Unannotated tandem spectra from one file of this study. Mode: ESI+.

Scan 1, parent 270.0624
Large (25-100%): 232.0626
Small (0-25%): 59.0501,70.0657,84.0449,84.0814,88.0766,100.0768,123.0122,211.0839,233.0658,248.0291,254.0461

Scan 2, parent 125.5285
Large (25-100%): 84.9605
Small (0-25%): 57.0706,72.0816,89.0606,97.9699

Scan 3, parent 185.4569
Large (25-100%): 84.0814,84.9603
Small (0-25%): 66.0198,68.9829,70.0659,155.9019

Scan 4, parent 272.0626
Large (25-100%): 84.9605
Small (0-25%): 57.0706,72.0816,89.0606,133.0868

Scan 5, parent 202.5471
Large (25-100%): 84.9605
Small (0-25%): 57.0706,72.0816,89.0606,133.0868

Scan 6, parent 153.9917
Large (25-100%): 84.9604
Small (0-25%): 57.0708,89.0601,133.0869

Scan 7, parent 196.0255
Large (25-100%): 84.9605
Small (0-25%): 57.0707,72.0816,89.0603,97.9699,133.0869

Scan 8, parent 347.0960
Large (25-100%): 84.9605
Small (0-25%): 57.0707,89.0603,133.0869

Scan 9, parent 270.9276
Large (25-100%): 84.9605
Small (0-25%): 57.0707,97.9699

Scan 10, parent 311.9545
Large (25-100%): 84.9604
Small (0-25%): 57.0708,89.0601,133.0869

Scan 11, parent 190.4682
Large (25-100%): 84.0814,84.9603
Small (0-25%): 66.0198,68.9829,70.0659,155.9019,185.9127

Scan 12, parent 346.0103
Large (25-100%): 84.9604,210.0809,232.0629
Small (0-25%): 57.0708,59.0498,70.0657,72.0818,100.0766,123.0119,133.0869,248.0288

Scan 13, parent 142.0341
Large (25-100%): 84.9604
Small (0-25%): 57.0707,89.0604

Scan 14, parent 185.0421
Large (25-100%): 84.9604
Small (0-25%): 97.9696

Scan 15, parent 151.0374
Large (25-100%): 84.9604
Small (0-25%): 89.0605,97.9697

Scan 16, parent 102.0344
Large (25-100%): 84.9604
Small (0-25%): 89.0604,97.9698

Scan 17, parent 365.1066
Large (25-100%): 84.9604
Small (0-25%): 57.0710,89.0602,97.9698,232.0628,248.0289

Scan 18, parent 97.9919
Large (25-100%): 84.9604

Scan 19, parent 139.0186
Large (25-100%): 84.9604
Small (0-25%): 97.9698

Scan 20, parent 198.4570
Large (25-100%): 84.0814,84.9603
Small (0-25%): 66.0198,68.9829,70.0659,155.9019,185.9127

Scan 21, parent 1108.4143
Large (25-100%): 84.9603,118.0872,163.0612,325.1150
Small (0-25%): 57.0707,89.0604,145.0504

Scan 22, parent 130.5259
Large (25-100%): 70.0656,72.0814,84.0815,95.0608,110.0721
Small (0-25%): 56.9656,83.0608,85.0298,86.0612,89.0602,97.0293,100.9920,112.0515,119.0730,128.9871

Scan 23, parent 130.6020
Large (25-100%): 70.0657,72.0813,84.0815,84.9603,85.0294
Small (0-25%): 57.0707,86.0609,89.0604,102.1281,112.0523,118.0872

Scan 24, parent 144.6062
Large (25-100%): 70.0656,72.0814,84.0815,95.0608,134.0972,136.0634
Small (0-25%): 56.9656,85.0298,86.0612,89.0602,97.0293,100.9920,112.0515,119.0730,128.9871,129.1034

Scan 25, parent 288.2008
Large (25-100%): 70.0656,72.0814,84.0450,84.0815,95.0608,110.0720,130.0508,134.0971
Small (0-25%): 56.9655,83.0611,86.0970,89.0602,97.0293,100.9919,119.0731,124.0877,128.9867,129.1032,136.0635,150.0593,152.0577,156.0778,210.0805

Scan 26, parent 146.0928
Large (25-100%): 84.9603,85.0298
Small (0-25%): 86.0612,100.9920,112.0515,118.0873,128.9871

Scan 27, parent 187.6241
Large (25-100%): 84.9603,85.0298,163.0613
Small (0-25%): 86.0612,89.0602,112.0515,118.0873,128.9871,133.0865,145.0507,150.0593

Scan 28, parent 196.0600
Large (25-100%): 84.9603,85.0294,118.0872,163.0612
Small (0-25%): 86.0609,89.0604,100.9918,128.9873,145.0504,150.0595

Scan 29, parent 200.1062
Large (25-100%): 84.0814,84.9603
Small (0-25%): 66.0198,68.9829,70.0659,155.9019,185.9127

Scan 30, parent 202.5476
Large (25-100%): 70.0657,72.0813,84.0815,84.9603,85.0294,95.0609,134.0972,136.0634,163.0612
Small (0-25%): 57.0707,86.0609,89.0604,102.1281,112.0523,118.0872,129.1034,145.0504,152.0575

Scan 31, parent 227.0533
Large (25-100%): 70.0657,72.0813,84.0451,84.0815,95.0609,130.0511,134.0972,163.0612
Small (0-25%): 86.0972,89.0604,97.0291,100.9918,110.0721,112.0523,118.0872,128.9873,129.1034,136.0634,145.0504,150.0595,152.0575,210.0807

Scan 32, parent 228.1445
Large (25-100%): 72.0814,84.9603,85.0298,97.0293,136.0634,163.0613
Small (0-25%): 55.0550,56.9656,86.0612,89.0602,100.9920,112.0515,118.0873,128.9871,133.0865,145.0507,150.0593,210.0807

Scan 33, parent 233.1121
Large (25-100%): 70.0656,72.0814,84.0815,85.0298,163.0613
Small (0-25%): 89.0602,97.0293,100.9920,112.0515,118.0873,128.9871,145.0507,150.0593,210.0807

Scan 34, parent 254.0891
Large (25-100%): 84.9603,85.0298,163.0613
Small (0-25%): 89.0602,100.9920,112.0515,118.0873,128.9871,145.0507,150.0593,210.0807

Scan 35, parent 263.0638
Large (25-100%): 70.0657,72.0813,84.0451,84.0815,95.0609,130.0511,134.0972,163.0612
Small (0-25%): 86.0972,89.0604,97.0291,100.9918,110.0721,112.0523,118.0872,128.9873,129.1034,136.0634,145.0504,150.0595,152.0575,210.0807

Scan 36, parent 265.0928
Large (25-100%): 70.0657,72.0813,84.0815,85.0294,95.0609,134.0972,136.0634,163.0612
Small (0-25%): 86.0609,89.0604,97.0291,100.9918,102.1281,112.0523,118.0872,128.9873,129.1034,145.0504,150.0595,210.0807

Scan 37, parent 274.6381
Large (25-100%): 70.0657,72.0813,84.0815,84.9603,85.0294,136.0634,163.0612
Small (0-25%): 57.0707,86.0609,89.0604,102.1281,118.0872,145.0504,150.0595,210.0807

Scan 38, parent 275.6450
Large (25-100%): 70.0657,72.0813,84.0815,84.9603,85.0294,136.0634,163.0612
Small (0-25%): 57.0707,86.0609,89.0604,102.1281,118.0872,145.0504,150.0595,210.0807

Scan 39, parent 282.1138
Large (25-100%): 70.0656,72.0814,84.0450,84.0815,110.0721,130.0508,134.0972
Small (0-25%): 56.9656,89.0602,95.0608,97.0293,100.9920,112.0515,119.0730,128.9871,129.1034,150.0593,152.0578,210.0807

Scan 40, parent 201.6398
Large (25-100%): 84.0814,84.9603
Small (0-25%): 66.0198,68.9829,70.0659,155.9019,185.9127
